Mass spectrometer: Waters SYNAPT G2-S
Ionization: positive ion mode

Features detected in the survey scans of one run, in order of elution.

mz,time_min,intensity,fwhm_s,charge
154.9903,5.09,2.2e2,25,-
290.8583,5.15,8.1e2,141,-
161.0962,5.15,7.5e2,20,-
286.9208,5.15,7.3e2,165,-
243.8851,5.15,5.1e2,88,-
133.0644,5.15,4.3e2,41,-
182.9612,5.15,3.4e2,116,-
119.0883,5.15,2.9e2,48,-
189.9362,5.15,2.8e2,53,-
150.9147,5.15,2.6e2,60,-
116.9624,5.15,2.5e2,56,-
357.8395,5.15,2.3e2,43,-
236.9386,5.23,1.4e3,84,-
365.1053,5.23,4.6e2,80,-
223.9073,5.23,3.2e2,36,-
235.0941,5.23,2.4e2,28,-
250.9577,5.23,2.4e2,28,-
104.9547,5.23,2.2e2,36,-
209.9280,5.29,7.7e2,80,-
164.9210,5.29,5.8e2,93,-
523.3071,5.29,5.2e2,28,-
196.9124,5.29,5.0e2,116,-
269.9111,5.29,4.8e2,36,-
142.9897,5.29,4.0e2,25,-
109.9694,5.29,3.5e2,45,-
358.9797,5.29,3.5e2,93,-
127.9792,5.29,3.1e2,64,-
140.9608,5.29,3.1e2,23,-
213.1085,5.29,2.9e2,28,-
295.1907,5.29,2.6e2,23,-
178.1232,5.29,2.1e2,40,-
167.9173,5.35,1.1e3,194,-
197.9165,5.35,8.0e2,73,-
199.1809,5.35,4.8e2,84,-
225.9115,5.35,3.3e2,60,-
612.2832,5.42,1.4e3,13,-
768.8533,5.42,1.2e3,28,-
761.1119,5.42,1.2e3,16,-
764.8564,5.42,1.2e3,28,-
158.9615,5.42,9.6e2,88,-
301.0749,5.42,7.4e2,157,-
209.9395,5.42,5.6e2,64,-
237.9355,5.42,4.4e2,43,-
195.1209,5.42,2.9e2,112,-
190.9332,5.48,3.0e3,286,-
184.8854,5.48,1.5e3,209,-
208.9436,5.56,1.4e3,84,-
419.2248,5.56,2.7e2,36,-
181.9326,5.62,7.5e2,96,-
142.9662,5.62,6.4e2,250,-
140.9928,5.62,6.3e2,89,-
193.9170,5.62,4.0e2,121,-
648.0017,5.70,2.2e3,20,-
777.4004,5.70,2.2e3,15,-
215.8890,5.70,5.2e2,32,-
777.1967,5.76,1.2e3,12,-
103.9557,5.76,6.9e2,63,-
141.9835,5.82,2.2e3,248,-
331.2084,5.82,1.9e3,20,-
612.8888,5.82,1.6e3,17,-
156.8900,5.82,1.2e3,45,-
117.9596,5.96,1.6e3,223,-
115.9643,6.04,3.3e3,243,-
848.4941,6.68,2.7e3,34,-
847.1658,6.74,3.3e3,21,-
848.7019,6.74,2.8e3,34,2
821.2904,6.74,2.5e3,25,-
777.5075,6.74,2.3e3,25,-
821.4131,6.80,3.2e3,17,-
824.5863,6.80,3.0e3,33,-
848.9262,6.80,2.9e3,30,-
847.5438,6.80,2.4e3,21,-
830.5849,6.80,2.2e3,21,-
811.6632,6.80,2.1e3,30,-
833.9828,6.80,2.1e3,38,-
848.1147,6.88,3.1e3,38,-
813.2646,6.88,1.6e3,25,-
229.1426,7.03,3.1e3,34,-
811.6204,7.09,3.0e3,21,-
140.0683,7.09,1.8e3,46,-
213.1463,7.17,3.3e3,29,-
821.4668,7.17,1.2e3,43,-
143.9592,7.17,1.1e3,62,-
715.1987,7.29,1.3e3,24,-
748.4881,7.29,1.3e3,36,-
215.1253,7.29,6.7e2,17,-
118.0863,7.37,2.4e3,88,-
141.9587,7.37,1.4e3,63,-
156.8898,7.37,1.2e3,54,-
814.5150,7.37,1.1e3,26,-
184.8856,7.43,2.0e3,71,-
112.9671,7.51,7.4e2,38,-
221.1530,7.57,1.5e3,26,-
171.1494,7.57,1.1e3,50,-
220.1122,7.57,7.6e2,16,-
593.3468,7.66,1.7e3,26,-
714.8693,7.66,1.2e3,24,-
615.3590,7.66,1.2e3,26,-
333.2028,7.72,2.4e3,41,-
527.3076,7.72,1.4e3,38,-
275.1627,7.78,1.8e3,41,-
122.9642,7.78,9.3e2,38,-
755.3692,7.86,2.7e3,88,-
718.9380,7.86,1.8e3,24,-
607.3657,7.86,1.6e3,21,-
627.9074,7.92,3.3e3,13,-
117.9597,7.92,3.2e3,109,-
649.9199,7.92,2.4e3,26,-
442.5951,7.92,1.6e3,26,-
619.3945,7.92,1.1e3,26,-
598.6892,8.00,2.8e3,38,3
535.6519,8.00,2.1e3,24,-
477.2787,8.00,1.8e3,29,-
597.3778,8.00,1.7e3,29,-
296.1883,8.06,3.1e3,33,-
509.3249,8.06,2.8e3,21,-
217.8850,8.06,1.6e3,55,-
601.7113,8.14,2.9e3,25,-
102.9544,8.14,1.8e3,54,-
564.6657,8.21,3.0e3,37,-
245.1541,8.21,2.4e3,21,-
413.2652,8.21,2.2e3,83,-
669.4004,8.41,2.7e3,30,-
230.1498,8.50,3.1e3,25,-
821.5434,8.64,3.2e3,26,-
288.1915,8.70,3.2e3,21,-
235.1540,8.70,2.8e3,46,-
582.3538,8.85,2.9e3,44,-
126.9601,9.00,3.2e3,81,-
756.6979,10.84,3.2e3,22,-
757.6864,10.90,3.3e3,17,-
721.3138,10.90,3.1e3,24,-
769.4822,10.90,3.1e3,33,-
701.4670,10.98,3.0e3,62,-
693.9428,10.98,2.9e3,29,-
699.8746,11.04,3.2e3,21,-
767.3167,11.04,3.2e3,34,-
765.9933,11.04,3.1e3,34,-
744.4924,11.04,2.6e3,78,-
714.7956,11.04,2.4e3,21,-
787.5206,11.13,3.4e3,21,-
738.8874,11.13,3.3e3,24,-
797.3239,11.13,3.3e3,25,-
691.2680,11.13,3.2e3,37,-
670.6049,11.13,3.1e3,29,3
780.1094,11.13,3.0e3,24,-
630.3990,11.13,2.8e3,24,-
699.6305,11.13,2.6e3,29,-
700.1220,11.19,3.3e3,29,-
655.4116,11.19,3.0e3,29,-
660.9318,11.19,3.0e3,17,3
667.7745,11.19,3.0e3,21,-
709.3058,11.19,2.8e3,34,-
749.5060,11.19,2.8e3,41,-
718.9661,11.19,2.6e3,33,3
720.2882,11.25,3.3e3,29,-
742.0867,11.25,3.3e3,41,-
741.8934,11.25,3.1e3,21,-
763.6879,11.25,2.9e3,21,-
726.4701,11.25,2.9e3,46,-
642.4195,11.25,2.7e3,58,-
752.3077,11.25,2.6e3,49,-
745.2811,11.25,2.6e3,33,-
763.4973,11.25,2.3e3,29,-
689.4318,11.33,3.2e3,38,-
730.4657,11.33,3.2e3,36,-
709.1349,11.33,2.7e3,37,-
722.3059,11.33,2.1e3,25,-
684.4571,11.39,3.2e3,37,-
645.4277,11.39,3.0e3,29,-
687.2900,11.39,2.8e3,25,-
712.6707,11.39,2.7e3,22,-
695.2592,11.39,2.6e3,34,-
719.1388,11.39,2.3e3,32,-
761.3148,11.39,2.3e3,24,-
701.6311,11.39,1.9e3,46,-
704.4633,11.47,3.3e3,54,-
723.2876,11.47,3.2e3,29,-
702.2910,11.47,3.0e3,17,-
733.0824,11.47,2.8e3,32,-
757.4898,11.47,2.8e3,54,-
731.8941,11.47,2.6e3,25,-
646.4215,11.47,2.5e3,25,-
686.4568,11.47,2.4e3,46,-
696.9547,11.47,2.2e3,24,2
711.9648,11.47,1.9e3,29,-
665.4371,11.53,3.2e3,50,-
711.2994,11.53,2.9e3,44,-
690.2771,11.53,2.7e3,29,-
782.5137,11.53,2.6e3,24,-
764.5085,11.53,2.5e3,20,-
701.4492,11.53,2.4e3,37,-
682.4507,11.53,2.4e3,41,-
714.9624,11.53,2.3e3,32,-
781.5277,11.53,2.2e3,29,-
663.2663,11.53,2.2e3,33,-
708.8016,11.53,2.0e3,24,-
755.4850,11.53,1.9e3,44,-
726.1507,11.53,1.8e3,17,-
702.4546,11.61,3.2e3,44,-
774.5078,11.61,2.9e3,17,-
712.1318,11.61,2.9e3,29,-
708.4509,11.61,2.8e3,42,-
785.5128,11.61,2.8e3,42,-
769.5011,11.61,2.8e3,66,-
748.4753,11.61,2.7e3,29,-
743.3174,11.61,2.5e3,29,-
742.5001,11.61,2.4e3,29,-
680.2812,11.61,2.3e3,34,-
685.4613,11.61,2.0e3,20,-
736.2800,11.61,2.0e3,20,-
728.6557,11.61,1.9e3,29,-
733.3133,11.61,1.9e3,44,-
694.2960,11.61,1.9e3,54,-
752.7073,11.61,1.8e3,20,-
758.5070,11.61,1.8e3,54,-
697.1208,11.61,1.5e3,29,3
767.3378,11.61,1.4e3,25,-
829.5377,11.67,3.2e3,29,-
680.4432,11.67,2.2e3,71,-
764.3144,11.67,2.1e3,25,-
662.4395,11.67,2.0e3,20,-
669.7770,11.67,1.6e3,17,3
753.2994,11.67,1.6e3,17,-
713.9693,11.67,1.5e3,37,3
690.4500,11.73,3.2e3,29,-
735.4900,11.73,2.8e3,41,-
736.3126,11.73,2.2e3,32,-
728.4854,11.73,2.0e3,49,-
723.8085,11.73,1.9e3,46,-
679.6174,11.73,1.8e3,29,-
736.9842,11.73,1.8e3,32,-
703.8004,11.73,1.6e3,29,-
714.4775,11.81,2.7e3,46,-
672.2824,11.81,2.4e3,20,-
703.9691,11.81,2.3e3,29,-
688.4530,11.81,2.0e3,61,-
729.8127,11.81,1.8e3,34,-
731.3092,11.81,1.6e3,46,2
737.9856,11.81,1.6e3,46,-
743.3034,11.81,1.5e3,25,-
705.4726,11.87,3.1e3,46,-
688.3019,11.87,2.4e3,25,-
714.6262,11.87,2.3e3,37,-
681.4474,11.87,2.3e3,29,-
671.4383,11.87,2.1e3,24,-
696.4699,11.87,2.1e3,58,-
755.5014,11.87,2.1e3,61,-
728.3161,11.87,2.0e3,46,-
746.3194,11.87,1.7e3,25,-
734.8985,11.87,1.6e3,46,-
763.9182,11.87,1.4e3,34,-
702.9740,11.87,1.3e3,42,3
748.4863,11.95,2.3e3,17,-
762.5079,11.95,2.3e3,37,-
696.6308,11.95,2.3e3,41,-
720.9781,11.95,2.0e3,46,3
765.1042,11.95,1.9e3,25,-
784.5298,11.95,1.8e3,20,-
742.3027,11.95,1.7e3,37,-
665.1079,11.95,1.7e3,32,-
689.2907,11.95,1.5e3,29,-
652.4146,11.95,1.4e3,32,-
713.8045,11.95,1.1e3,37,-
753.4985,12.01,2.2e3,25,-
699.2920,12.01,2.0e3,41,2
776.5190,12.01,2.0e3,54,-
653.4227,12.01,1.5e3,37,-
658.4334,12.01,1.5e3,34,-
699.8794,12.01,1.3e3,34,-
718.4622,12.09,2.0e3,49,-
706.3058,12.09,2.0e3,37,-
797.5295,12.09,1.9e3,54,-
707.2912,12.09,1.8e3,37,-
738.6893,12.09,1.6e3,41,-
764.4912,12.09,1.6e3,24,-
703.4738,12.09,1.5e3,25,-
778.5084,12.09,1.5e3,20,-
139.1232,12.09,1.4e3,90,-
679.2646,12.09,1.3e3,24,-
730.4825,12.15,2.0e3,29,-
716.3023,12.15,1.9e3,32,-
688.4694,12.15,1.9e3,34,-
731.4826,12.15,1.6e3,54,-
674.7861,12.15,1.5e3,25,-
827.5354,12.15,1.2e3,29,-
804.5316,12.15,1.0e3,37,-
685.4453,12.21,1.7e3,37,-
709.4767,12.21,1.7e3,41,-
808.5236,12.21,1.4e3,29,-
696.4509,12.21,1.4e3,66,-
762.4999,12.21,1.4e3,32,-
685.9593,12.21,1.0e3,54,-
744.4797,12.29,1.7e3,45,-
684.4488,12.29,1.6e3,45,-
707.1342,12.29,1.4e3,34,-
756.9243,12.29,1.3e3,32,-
700.1234,12.29,1.2e3,20,-
691.4613,12.35,1.6e3,49,-
740.4899,12.35,1.5e3,32,-
725.4753,12.35,1.4e3,53,-
747.4994,12.43,2.1e3,32,-
722.3362,12.43,1.1e3,33,-
717.6490,12.43,9.7e2,37,-
741.4962,12.49,1.3e3,54,-
719.3042,12.49,1.1e3,37,-
723.1497,12.49,9.2e2,41,-
756.5012,12.57,2.0e3,42,-
715.4821,12.57,1.9e3,29,-
767.5126,12.57,1.8e3,37,-
766.5060,12.57,1.7e3,44,-
761.5128,12.57,1.6e3,57,1
705.4511,12.57,1.3e3,37,-
199.1809,12.57,1.2e3,73,-
201.0736,12.57,1.2e3,69,-
720.2909,12.57,1.1e3,36,-
739.5041,12.57,1.1e3,45,-
757.5033,12.63,1.9e3,41,-
701.4704,12.63,1.8e3,20,-
680.4399,12.63,1.2e3,41,-
678.4380,12.63,1.0e3,24,-
808.5377,12.63,8.0e2,25,-
711.1374,12.69,1.1e3,42,-
158.0968,12.69,1.1e3,61,-
754.4946,12.69,1.0e3,49,-
778.5110,12.69,8.7e2,42,-
711.2987,12.69,8.2e2,20,2
162.1029,12.69,7.7e2,36,-
279.0933,12.77,2.2e3,100,-
123.0920,12.77,2.2e3,99,-
751.5007,12.77,1.7e3,45,-
261.1100,12.77,1.6e3,98,-
365.1353,12.77,1.4e3,81,-
806.5541,12.77,1.2e3,24,-
138.1028,12.77,1.1e3,57,-
750.8318,12.77,1.1e3,25,-
692.4638,12.77,1.1e3,44,-
187.1260,12.77,1.0e3,66,-
335.1252,12.77,9.8e2,69,-
710.3132,12.77,9.3e2,32,-
173.0786,12.82,3.2e3,144,-
171.1493,12.91,2.4e3,110,-
179.0639,12.91,1.5e3,90,-
139.9882,12.91,9.9e2,52,-
243.1209,12.91,8.1e2,45,-
734.4964,12.96,1.9e3,25,-
721.3425,12.96,1.2e3,29,-
693.9614,12.96,1.2e3,32,-
354.2851,12.96,1.1e3,54,-
774.8438,12.96,9.9e2,29,-
716.4780,13.04,1.3e3,24,-
724.8286,13.04,1.2e3,25,-
233.0788,13.04,8.4e2,52,-
137.1074,13.10,1.2e3,44,-
759.8232,13.10,7.3e2,32,-
150.1026,13.16,9.3e2,49,-
217.1047,13.24,3.2e3,144,-
317.1200,13.24,1.6e3,95,-
670.4413,13.24,1.1e3,51,-
213.1112,13.30,2.6e3,17,-
273.1671,13.30,2.0e3,99,-
722.4596,13.30,1.8e3,25,-
290.0747,13.30,1.6e3,25,-
832.5797,13.38,1.6e3,33,-
784.5992,13.53,1.4e3,24,-
111.9684,13.65,2.6e3,35,-
127.9788,13.65,8.5e2,40,-
104.0089,13.65,5.0e2,28,-
156.8900,13.73,3.2e3,20,-
197.9164,13.73,2.3e3,20,-
225.9111,13.73,1.2e3,20,-
200.8572,13.73,8.9e2,20,-
211.8939,13.73,7.7e2,13,-
249.8733,13.73,5.9e2,17,-
263.8867,13.73,5.4e2,13,-
130.0076,13.73,4.3e2,17,-
102.0132,13.79,1.2e3,48,-
220.1121,13.79,4.9e2,25,-
192.9215,13.87,6.1e2,28,-
207.9855,13.87,4.2e2,23,-
124.9560,13.92,7.5e2,68,-
242.8913,13.92,5.5e2,33,-
158.0028,13.92,4.2e2,36,-
189.9361,13.92,2.8e2,28,-
142.9662,14.00,1.6e3,64,-
258.8862,14.00,1.2e3,61,-
217.8592,14.00,7.4e2,51,-
291.8612,14.00,6.2e2,53,-
206.9495,14.00,4.6e2,36,-
252.8962,14.00,4.1e2,56,-
287.9150,14.00,3.2e2,20,-
274.8581,14.00,3.1e2,23,-
156.0423,14.00,3.0e2,43,-
172.8620,14.00,3.0e2,36,-
253.8547,14.00,2.5e2,25,-
408.8528,14.00,2.1e2,36,-
158.9614,14.06,2.8e3,56,-
247.8926,14.06,9.1e2,44,-
218.8677,14.06,6.2e2,64,-
357.8401,14.06,5.7e2,51,-
